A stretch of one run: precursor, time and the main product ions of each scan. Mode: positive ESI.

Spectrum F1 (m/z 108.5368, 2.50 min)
<87.0048, 50>
<89.5055, 49>
<98.5107, 100>

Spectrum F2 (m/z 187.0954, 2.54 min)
<95.0913, 42>
<123.0781, 100>
<123.1667, 23>
<141.0854, 43>
<151.0697, 44>
<153.0874, 93>
<157.0532, 53>
<159.1128, 44>
<163.1173, 23>
<169.0874, 46>
<171.1066, 56>
<187.0985, 91>

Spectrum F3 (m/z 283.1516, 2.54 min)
<113.0555, 64>
<124.1194, 40>
<127.0714, 79>
<129.0895, 79>
<151.1431, 69>
<203.1507, 68>
<205.0791, 65>
<230.0642, 53>
<253.2162, 58>
<257.1094, 91>
<265.1490, 100>
<265.2536, 44>
<267.1601, 73>
<281.1392, 66>

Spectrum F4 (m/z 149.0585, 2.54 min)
<106.0402, 98>
<107.0847, 100>
<131.9971, 87>
<149.0575, 78>

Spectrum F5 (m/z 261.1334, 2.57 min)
<81.0664, 92>
<99.0436, 82>
<109.0646, 76>
<110.9725, 67>
<129.0646, 100>
<147.1131, 74>
<163.0056, 86>
<197.0763, 64>
<201.0366, 74>
<207.0024, 72>
<207.1425, 72>
<208.1395, 62>
<243.1167, 93>
<251.0771, 99>

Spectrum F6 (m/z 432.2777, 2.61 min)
<133.0872, 65>
<145.0472, 41>
<166.0656, 31>
<169.0868, 47>
<278.9036, 45>
<309.1820, 46>
<318.1990, 57>
<388.0699, 44>
<413.1626, 40>
<415.2473, 100>
<416.2493, 43>
<417.2661, 31>
<429.6572, 36>
<432.2724, 65>

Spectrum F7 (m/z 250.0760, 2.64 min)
<117.0880, 100>
<123.0739, 41>
<127.0758, 48>
<139.0760, 43>
<159.1027, 38>
<177.9530, 31>
<194.0460, 35>
<209.0726, 33>
<214.1100, 45>
<215.1468, 37>
<221.0448, 39>
<222.9405, 45>
<232.0736, 42>
<250.0750, 53>

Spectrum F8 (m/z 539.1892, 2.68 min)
<118.0494, 30>
<167.0765, 23>
<253.1022, 21>
<256.1253, 27>
<281.1361, 21>
<316.1243, 36>
<348.9925, 23>
<371.8841, 25>
<410.1617, 29>
<411.1124, 23>
<450.1451, 26>
<483.1873, 25>
<508.3218, 24>
<539.1880, 100>

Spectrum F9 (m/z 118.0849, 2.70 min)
<107.5171, 20>
<118.0862, 100>

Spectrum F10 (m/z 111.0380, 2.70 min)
<87.0010, 81>
<99.0119, 100>
<100.0333, 66>
<105.0129, 60>
<107.0435, 85>
<108.9608, 81>

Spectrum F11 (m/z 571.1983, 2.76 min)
<120.0797, 37>
<148.0622, 37>
<181.0499, 44>
<199.0515, 36>
<219.1018, 100>
<237.1710, 42>
<243.0609, 46>
<258.1335, 39>
<335.1426, 39>
<339.1835, 42>
<343.0976, 44>
<395.0917, 43>
<397.2126, 37>
<401.1328, 37>

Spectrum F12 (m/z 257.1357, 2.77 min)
<97.0652, 13>
<121.0948, 12>
<135.1120, 8>
<139.0712, 16>
<163.0691, 10>
<213.0175, 10>
<217.9581, 6>
<221.1275, 2>
<221.1541, 11>
<223.1037, 7>
<225.9276, 8>
<239.1493, 18>
<254.1690, 6>
<257.1353, 100>

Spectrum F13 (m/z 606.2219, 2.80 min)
<151.0598, 19>
<164.0809, 22>
<202.9578, 19>
<265.1465, 20>
<269.1268, 21>
<297.0511, 19>
<401.0849, 20>
<412.1608, 19>
<423.2485, 28>
<445.1606, 31>
<469.4760, 25>
<484.1786, 20>
<590.1901, 20>
<606.2230, 100>

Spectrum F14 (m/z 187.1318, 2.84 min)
<97.0650, 46>
<141.0891, 100>
<142.0908, 54>
<142.9880, 49>
<159.0126, 54>
<160.9361, 34>
<166.0478, 32>
<169.1227, 63>
<187.1292, 52>

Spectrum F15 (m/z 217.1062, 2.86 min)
<101.0600, 31>
<111.0501, 37>
<155.0682, 40>
<171.0989, 27>
<183.1030, 17>
<199.0910, 25>
<199.1246, 27>
<199.1443, 20>
<201.1158, 62>
<204.0698, 34>
<217.1025, 100>

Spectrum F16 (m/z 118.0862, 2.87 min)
<116.9656, 19>
<117.1483, 21>
<117.9566, 26>
<118.0861, 100>

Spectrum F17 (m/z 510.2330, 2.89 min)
<136.0727, 47>
<163.1452, 51>
<166.1322, 55>
<193.0863, 58>
<226.0681, 53>
<237.0932, 50>
<260.0887, 52>
<263.0919, 52>
<265.0787, 57>
<267.1576, 100>
<268.1614, 48>
<285.1096, 52>
<313.1340, 74>
<474.2653, 50>

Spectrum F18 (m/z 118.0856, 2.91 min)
<100.0790, 11>
<118.0851, 100>

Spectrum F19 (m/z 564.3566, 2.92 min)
<89.0583, 70>
<107.0496, 40>
<133.0830, 80>
<135.8594, 39>
<149.0580, 35>
<167.0943, 39>
<223.0769, 37>
<328.0939, 47>
<330.1460, 36>
<431.9923, 45>
<516.1818, 39>
<519.1852, 36>
<547.3215, 72>
<564.3505, 100>

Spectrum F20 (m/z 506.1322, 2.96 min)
<133.1002, 66>
<137.0927, 38>
<149.1310, 64>
<209.1558, 67>
<265.1013, 39>
<371.2309, 37>
<373.2194, 37>
<404.0127, 40>
<443.2460, 40>
<445.0559, 36>
<476.8621, 42>
<495.5704, 51>
<504.1708, 47>
<506.1381, 100>

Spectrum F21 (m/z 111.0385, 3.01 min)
<79.0223, 100>
<87.0039, 61>
<88.0183, 49>
<97.0124, 74>
<99.0100, 62>
<100.0135, 85>
<100.0294, 78>

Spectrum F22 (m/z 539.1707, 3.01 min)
<85.0265, 37>
<153.0505, 35>
<163.0716, 38>
<189.0907, 45>
<191.1107, 38>
<219.0978, 100>
<248.9729, 42>
<295.1459, 37>
<308.6788, 38>
<331.1043, 45>
<432.9850, 44>
<446.0926, 35>
<528.2939, 45>
<537.2555, 35>

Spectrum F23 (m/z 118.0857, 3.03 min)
<100.9980, 19>
<118.0859, 100>

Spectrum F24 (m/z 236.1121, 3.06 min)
<113.0576, 54>
<145.0994, 28>
<159.0667, 100>
<175.0768, 22>
<191.1987, 48>
<219.0896, 31>
<219.1279, 44>
<220.1207, 33>

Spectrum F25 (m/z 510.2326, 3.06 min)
<99.9439, 17>
<131.0461, 17>
<176.0884, 22>
<181.0465, 48>
<190.0980, 20>
<196.9675, 18>
<199.0600, 17>
<219.0993, 18>
<267.1545, 100>
<277.1103, 19>
<343.0966, 27>
<423.2815, 20>
<427.1910, 23>
<479.2050, 18>

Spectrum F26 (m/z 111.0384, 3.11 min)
<99.0139, 100>
<109.0272, 25>

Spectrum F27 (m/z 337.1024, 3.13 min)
<121.0358, 33>
<123.0431, 38>
<159.1303, 30>
<175.0768, 33>
<175.1084, 36>
<198.9730, 32>
<203.1506, 30>
<248.9948, 38>
<252.9093, 28>
<262.1318, 32>
<290.1027, 29>
<301.1680, 66>
<320.1524, 31>
<337.1025, 100>

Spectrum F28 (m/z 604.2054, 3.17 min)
<120.0775, 40>
<125.0580, 39>
<188.0723, 50>
<248.1046, 57>
<261.0386, 52>
<281.1090, 47>
<283.1158, 40>
<337.0194, 49>
<389.1004, 52>
<391.0596, 44>
<442.1458, 39>
<463.5463, 57>
<480.1279, 39>
<604.2061, 100>

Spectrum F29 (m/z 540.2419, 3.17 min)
<102.0837, 28>
<111.9926, 36>
<131.0437, 28>
<163.0748, 78>
<177.0894, 29>
<203.1052, 27>
<207.0910, 27>
<221.1139, 74>
<265.7102, 28>
<277.1201, 27>
<287.1285, 44>
<327.1693, 29>
<331.1509, 100>
<332.1665, 31>

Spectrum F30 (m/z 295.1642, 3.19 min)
<107.9649, 33>
<139.0507, 32>
<140.0483, 27>
<157.0457, 36>
<165.0909, 32>
<179.0846, 27>
<183.0974, 37>
<231.0451, 26>
<235.0998, 28>
<253.0547, 23>
<262.1189, 35>
<276.1183, 27>
<279.1028, 28>
<295.1632, 100>

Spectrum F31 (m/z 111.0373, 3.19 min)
<88.0202, 100>
<97.0084, 72>

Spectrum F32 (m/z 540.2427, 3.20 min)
<127.0422, 46>
<137.0554, 33>
<181.0477, 100>
<182.0498, 37>
<184.0725, 36>
<221.1145, 38>
<233.0802, 35>
<256.0329, 34>
<267.0502, 37>
<269.1400, 38>
<279.0529, 38>
<331.1501, 49>
<343.1035, 54>
<413.1423, 37>

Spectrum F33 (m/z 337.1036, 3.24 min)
<95.0873, 47>
<99.1108, 39>
<133.0838, 58>
<145.0443, 43>
<219.0954, 52>
<241.1245, 40>
<249.1797, 30>
<272.0470, 53>
<316.0887, 52>
<321.1418, 32>
<321.1988, 29>
<324.1055, 50>
<335.1959, 33>
<337.0994, 100>

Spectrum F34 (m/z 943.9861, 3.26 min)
<140.0695, 36>
<215.0740, 29>
<271.8669, 28>
<390.1836, 31>
<416.1259, 27>
<593.2032, 28>
<603.1999, 26>
<629.3599, 26>
<653.4908, 42>
<688.1559, 26>
<697.2442, 29>
<849.1028, 28>
<940.2177, 27>
<943.9962, 100>

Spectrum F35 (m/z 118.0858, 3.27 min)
<91.0524, 6>
<118.0855, 100>

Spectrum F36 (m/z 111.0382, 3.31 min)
<79.0212, 42>
<88.0223, 61>
<98.9665, 36>
<99.0100, 100>
<109.1103, 18>

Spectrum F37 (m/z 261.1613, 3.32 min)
<114.9233, 18>
<127.0736, 29>
<139.0737, 26>
<197.0792, 23>
<220.9357, 24>
<227.1187, 21>
<228.1685, 20>
<234.1013, 25>
<237.0794, 18>
<243.1199, 20>
<245.1354, 100>
<245.1794, 32>
<251.1200, 31>
<258.0922, 17>

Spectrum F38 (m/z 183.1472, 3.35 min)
<97.9664, 26>
<113.9621, 22>
<123.0432, 41>
<139.1089, 28>
<141.9609, 30>
<143.9905, 36>
<155.9788, 47>
<156.1378, 100>
<157.1405, 23>
<157.9439, 35>
<159.9692, 28>
<160.9739, 34>
<162.0056, 36>
<183.1499, 55>

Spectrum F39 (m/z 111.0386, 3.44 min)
<87.0010, 47>
<88.0239, 48>
<97.0280, 68>
<99.0104, 100>
<106.0339, 55>
<111.0374, 30>

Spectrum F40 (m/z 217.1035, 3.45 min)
<137.0587, 39>
<141.0924, 46>
<176.9520, 42>
<177.0181, 32>
<182.1195, 45>
<183.1296, 22>
<189.1206, 31>
<201.1070, 24>
<213.0378, 40>
<217.1037, 100>

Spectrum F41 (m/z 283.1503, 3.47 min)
<101.0539, 39>
<132.9670, 36>
<175.1452, 34>
<187.1438, 31>
<197.1098, 26>
<200.1469, 28>
<206.0910, 28>
<223.1169, 31>
<242.0670, 32>
<247.1224, 30>
<259.0862, 27>
<260.1721, 30>
<265.1402, 23>
<283.1546, 100>

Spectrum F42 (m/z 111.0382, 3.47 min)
<74.9864, 93>
<96.0124, 100>
<99.0159, 85>

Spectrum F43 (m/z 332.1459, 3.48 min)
<95.0893, 49>
<145.1005, 37>
<149.0592, 100>
<151.0776, 37>
<189.0906, 33>
<228.0813, 32>
<251.0884, 36>
<254.1311, 39>
<255.1240, 34>
<259.0190, 33>
<287.1272, 43>
<314.0317, 41>
<322.6686, 37>
<322.9186, 46>

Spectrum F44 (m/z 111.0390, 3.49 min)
<88.0221, 29>
<90.5250, 36>
<90.5769, 6>
<96.0124, 32>
<98.5121, 100>
<99.0120, 40>
<99.2000, 7>
<99.5289, 33>
<99.8068, 7>
<100.4772, 12>
<108.5379, 28>

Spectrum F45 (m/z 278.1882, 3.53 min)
<80.9484, 90>
<82.9514, 66>
<130.0808, 80>
<169.1051, 99>
<177.1269, 71>
<207.0513, 70>
<211.0754, 67>
<218.0700, 86>
<218.9781, 87>
<219.1017, 84>
<232.1679, 79>
<245.1485, 76>
<259.9096, 100>
<278.1920, 74>

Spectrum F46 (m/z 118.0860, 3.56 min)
<107.5172, 11>
<118.0855, 100>

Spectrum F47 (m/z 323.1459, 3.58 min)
<101.0539, 10>
<126.1051, 12>
<161.0243, 8>
<183.1324, 10>
<223.1425, 11>
<241.1246, 9>
<267.1185, 11>
<267.1640, 8>
<269.1563, 7>
<303.1780, 11>
<307.1927, 10>
<307.3809, 11>
<316.8706, 8>
<323.1433, 100>

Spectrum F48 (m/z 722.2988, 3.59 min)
<173.0599, 10>
<180.9731, 10>
<181.0486, 100>
<199.0574, 10>
<219.0998, 13>
<221.1040, 13>
<227.0976, 11>
<287.1259, 19>
<326.0873, 10>
<331.1559, 11>
<343.0992, 33>
<359.1785, 10>
<409.0793, 13>
<455.7511, 10>

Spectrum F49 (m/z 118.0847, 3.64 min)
<99.9458, 14>
<118.0853, 100>

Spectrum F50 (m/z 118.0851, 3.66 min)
<116.9675, 17>
<117.1417, 19>
<118.0857, 100>

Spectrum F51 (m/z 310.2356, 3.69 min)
<109.1040, 58>
<137.0903, 60>
<163.1426, 44>
<174.1363, 41>
<177.1266, 81>
<207.0567, 34>
<210.1202, 61>
<225.0828, 49>
<245.0485, 76>
<257.1985, 36>
<286.0738, 100>
<292.2295, 53>
<293.0899, 39>
<293.1852, 56>

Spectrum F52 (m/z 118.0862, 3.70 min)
<116.9678, 16>
<118.0624, 15>
<118.0856, 100>
<118.1423, 24>

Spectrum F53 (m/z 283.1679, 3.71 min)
<103.0744, 18>
<107.0477, 100>
<108.0497, 21>
<112.0853, 17>
<133.0669, 15>
<145.1043, 25>
<147.0798, 26>
<189.1234, 16>
<191.1080, 19>
<205.1532, 20>
<206.8938, 17>
<212.0844, 23>
<215.1090, 16>
<244.9086, 21>

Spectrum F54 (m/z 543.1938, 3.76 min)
<124.0928, 36>
<125.0317, 100>
<140.0648, 35>
<215.9671, 40>
<227.0647, 36>
<369.0832, 38>
<410.1013, 39>
<413.3163, 36>
<434.1565, 37>
<441.1547, 46>
<442.4931, 38>
<447.1555, 43>
<451.1623, 42>
<528.3122, 39>

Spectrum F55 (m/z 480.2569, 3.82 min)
<101.0600, 31>
<107.0492, 29>
<139.0690, 28>
<169.0558, 38>
<225.1217, 29>
<249.1360, 28>
<268.2765, 31>
<282.9487, 34>
<283.1650, 100>
<284.1672, 32>
<333.1694, 28>
<361.1668, 28>
<456.0144, 27>
<465.2688, 27>

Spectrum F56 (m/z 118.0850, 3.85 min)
<80.9466, 15>
<99.9459, 15>
<100.0234, 13>
<105.0517, 12>
<118.0863, 100>

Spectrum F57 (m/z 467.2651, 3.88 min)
<101.0959, 76>
<135.0797, 64>
<209.1416, 100>
<212.0641, 63>
<225.1037, 72>
<235.0968, 64>
<243.1291, 75>
<389.0966, 72>
<393.2368, 75>
<422.2759, 70>
<447.2563, 80>
<465.2001, 79>
<465.2448, 87>
<465.3202, 67>

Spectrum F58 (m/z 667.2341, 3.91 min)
<136.1029, 46>
<149.0606, 38>
<167.0714, 33>
<206.0854, 36>
<217.0845, 34>
<247.0694, 41>
<251.1578, 33>
<275.0690, 32>
<305.1718, 33>
<331.1912, 38>
<337.1730, 41>
<425.2185, 35>
<629.3201, 33>
<667.2322, 100>

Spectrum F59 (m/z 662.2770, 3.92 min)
<163.0361, 41>
<168.0699, 54>
<168.1137, 55>
<172.9867, 41>
<191.0696, 51>
<201.0987, 43>
<209.0802, 100>
<232.1434, 47>
<257.1476, 59>
<279.9471, 53>
<388.9281, 43>
<448.2745, 45>
<480.5683, 62>
<658.8635, 52>

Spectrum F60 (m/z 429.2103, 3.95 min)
<107.0477, 45>
<137.0624, 60>
<164.1014, 56>
<183.0921, 51>
<215.1294, 53>
<230.0521, 51>
<264.1571, 56>
<271.2838, 53>
<273.1698, 44>
<274.9338, 57>
<275.1250, 48>
<395.2341, 46>
<395.2618, 47>
<427.1979, 100>

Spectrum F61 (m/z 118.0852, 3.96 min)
<113.0787, 12>
<118.0851, 100>

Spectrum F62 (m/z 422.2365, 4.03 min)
<101.0600, 81>
<125.0981, 100>
<155.0690, 92>
<155.1135, 92>
<217.1123, 87>
<227.1302, 76>
<228.1355, 90>
<243.1195, 81>
<245.1358, 92>
<269.1695, 84>
<307.1406, 92>
<386.2199, 94>
<387.2110, 81>
<404.2728, 78>

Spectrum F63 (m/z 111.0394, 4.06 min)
<88.0202, 40>
<90.9159, 9>
<91.8357, 20>
<96.0066, 35>
<99.5299, 100>
<107.5193, 53>

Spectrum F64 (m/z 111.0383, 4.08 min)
<77.3180, 31>
<81.5182, 35>
<87.0048, 33>
<87.1997, 3>
<89.5036, 19>
<90.5239, 22>
<92.1923, 13>
<98.5118, 100>
<107.5172, 27>
<108.5368, 23>

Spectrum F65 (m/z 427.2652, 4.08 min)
<122.0639, 20>
<125.1003, 17>
<163.1174, 18>
<207.1313, 17>
<221.1485, 15>
<227.1607, 16>
<238.1152, 16>
<245.1453, 18>
<380.2501, 17>
<395.1198, 14>
<395.2305, 15>
<410.1177, 15>
<412.2098, 18>
<427.2636, 100>

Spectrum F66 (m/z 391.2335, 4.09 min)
<101.0620, 86>
<104.0760, 88>
<141.0524, 76>
<149.0269, 82>
<167.0337, 78>
<186.1147, 75>
<207.1084, 88>
<229.0432, 75>
<244.0229, 71>
<253.0803, 69>
<331.0213, 100>
<334.2264, 88>
<345.2001, 78>
<359.2504, 71>

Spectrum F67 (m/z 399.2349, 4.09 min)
<143.1141, 12>
<185.0964, 12>
<211.1246, 18>
<212.0962, 14>
<225.1070, 12>
<233.1473, 12>
<237.1224, 17>
<239.1133, 11>
<281.1828, 12>
<281.8966, 14>
<305.1616, 11>
<319.1860, 12>
<339.1474, 13>
<399.2337, 100>

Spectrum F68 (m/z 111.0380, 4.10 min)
<87.0012, 86>
<88.0240, 100>
<100.0334, 89>

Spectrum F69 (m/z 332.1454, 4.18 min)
<109.0667, 25>
<125.0626, 31>
<137.0579, 26>
<149.0587, 100>
<167.1203, 33>
<177.1268, 28>
<220.0973, 32>
<233.1563, 28>
<234.1591, 28>
<297.2057, 35>
<303.1194, 29>
<310.6837, 33>
<311.1113, 35>
<315.1604, 25>

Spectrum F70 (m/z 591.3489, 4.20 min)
<95.0460, 16>
<111.0795, 12>
<189.1099, 13>
<190.1393, 19>
<207.1141, 15>
<271.1367, 13>
<278.1886, 100>
<278.2176, 12>
<279.1950, 18>
<353.2020, 12>
<382.1792, 15>
<400.8387, 12>
<479.1880, 15>
<539.2761, 15>

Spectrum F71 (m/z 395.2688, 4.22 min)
<118.0847, 100>
<148.1156, 16>
<181.0402, 16>
<193.1141, 20>
<193.8054, 21>
<198.2140, 16>
<233.0774, 24>
<278.1938, 17>
<281.1427, 21>
<298.0735, 21>
<336.1919, 20>
<337.0965, 19>
<341.1234, 18>
<359.2541, 20>

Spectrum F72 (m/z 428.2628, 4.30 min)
<127.1094, 58>
<149.0970, 100>
<155.1035, 69>
<167.1022, 84>
<213.0437, 78>
<213.0960, 56>
<261.1414, 63>
<269.0944, 82>
<298.1762, 60>
<369.8665, 75>
<391.2052, 66>
<393.2125, 63>
<395.2815, 84>
<426.2027, 63>

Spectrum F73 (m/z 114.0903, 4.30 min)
<82.5426, 23>
<114.0904, 100>

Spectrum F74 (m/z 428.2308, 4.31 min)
<127.1117, 96>
<163.1097, 94>
<189.1125, 91>
<192.9952, 79>
<199.0964, 84>
<312.3360, 84>
<327.0939, 72>
<331.2055, 94>
<346.9121, 97>
<368.2243, 74>
<394.1953, 97>
<395.2815, 82>
<413.2070, 90>
<426.1823, 100>

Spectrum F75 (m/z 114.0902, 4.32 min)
<83.5336, 15>
<87.6196, 8>
<114.0919, 100>

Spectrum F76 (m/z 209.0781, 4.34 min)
<105.0354, 80>
<105.0680, 55>
<110.0342, 100>
<123.0453, 35>
<135.0428, 72>
<149.0573, 73>
<162.0071, 36>
<173.1776, 17>
<175.1032, 52>
<177.0579, 81>
<209.0813, 51>

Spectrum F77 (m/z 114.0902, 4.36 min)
<114.0905, 100>
<114.1107, 35>

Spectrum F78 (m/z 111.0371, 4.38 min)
<88.0184, 22>
<89.0229, 97>
<96.0067, 69>
<97.0282, 100>
<99.0240, 86>
<99.9321, 23>
<99.9639, 35>
<111.0376, 35>

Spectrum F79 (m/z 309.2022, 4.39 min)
<157.1207, 33>
<189.1292, 26>
<223.1962, 5>
<249.1521, 24>
<271.1270, 46>
<288.9733, 41>
<293.2096, 33>
<307.1618, 58>
<309.2027, 100>

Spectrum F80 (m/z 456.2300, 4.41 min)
<127.0760, 19>
<135.0800, 16>
<211.0949, 25>
<217.1435, 20>
<231.0840, 17>
<239.1258, 18>
<245.1313, 21>
<262.8474, 16>
<265.7594, 19>
<267.1161, 40>
<298.3622, 19>
<310.0256, 17>
<396.9638, 16>
<456.2250, 100>

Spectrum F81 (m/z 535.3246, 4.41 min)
<115.0621, 31>
<182.0555, 32>
<191.0660, 31>
<193.0729, 30>
<204.0757, 28>
<249.1415, 35>
<292.0670, 31>
<318.2173, 29>
<419.2388, 30>
<499.1833, 100>
<499.2914, 33>
<516.3232, 44>
<533.2944, 49>
<535.3306, 33>

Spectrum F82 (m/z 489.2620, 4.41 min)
<99.0458, 53>
<102.0639, 54>
<111.0398, 53>
<127.0760, 54>
<176.9498, 49>
<179.1462, 65>
<230.1098, 55>
<231.1272, 64>
<233.1110, 50>
<249.8430, 50>
<259.1155, 58>
<261.0438, 100>
<284.0538, 59>
<473.2624, 73>

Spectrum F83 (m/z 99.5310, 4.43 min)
<99.0003, 100>
<99.0398, 43>

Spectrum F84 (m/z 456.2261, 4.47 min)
<164.1142, 26>
<185.0422, 28>
<187.1113, 17>
<227.1426, 18>
<267.1122, 18>
<303.1020, 24>
<308.1238, 21>
<311.2585, 21>
<320.8074, 17>
<380.7230, 22>
<389.2733, 18>
<420.2075, 27>
<441.1644, 19>
<456.2283, 100>

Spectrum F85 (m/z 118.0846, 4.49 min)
<107.5131, 10>
<108.0125, 12>
<118.0854, 100>

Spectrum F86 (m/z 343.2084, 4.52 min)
<111.0774, 49>
<135.0822, 45>
<171.0645, 34>
<175.1165, 40>
<209.1562, 38>
<223.1427, 33>
<261.1835, 45>
<291.2011, 42>
<293.2095, 47>
<298.1147, 37>
<321.0889, 38>
<325.1807, 34>
<333.8159, 40>
<343.2077, 100>

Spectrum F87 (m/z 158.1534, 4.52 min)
<88.0538, 43>
<90.9767, 22>
<158.1517, 100>

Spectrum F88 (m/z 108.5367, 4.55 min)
<87.0019, 100>
<98.5112, 58>

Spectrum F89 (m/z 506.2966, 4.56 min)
<155.1063, 38>
<158.9626, 38>
<181.1152, 35>
<189.1128, 35>
<217.1463, 34>
<227.1291, 52>
<229.1578, 32>
<297.1786, 40>
<453.2537, 100>
<464.1424, 32>
<471.2530, 55>
<485.2740, 34>
<490.2924, 35>
<503.2928, 32>

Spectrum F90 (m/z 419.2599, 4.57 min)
<150.0235, 58>
<151.1066, 69>
<171.1381, 69>
<177.0899, 58>
<183.0977, 61>
<195.1335, 69>
<209.0816, 67>
<224.1328, 58>
<292.2267, 56>
<318.0931, 100>
<343.1866, 71>
<400.8350, 58>
<402.1734, 61>
<403.2665, 67>

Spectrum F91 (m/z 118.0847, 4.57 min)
<81.9460, 29>
<118.0860, 100>

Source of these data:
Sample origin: Homo sapiens
Instrument: maXis
Time: week 0.5
Material: skin swab, Foot
Treatment: personal products before study
Method: C18 positive ESI, maXis Q-TOF
Clinical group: healthy
Dataset: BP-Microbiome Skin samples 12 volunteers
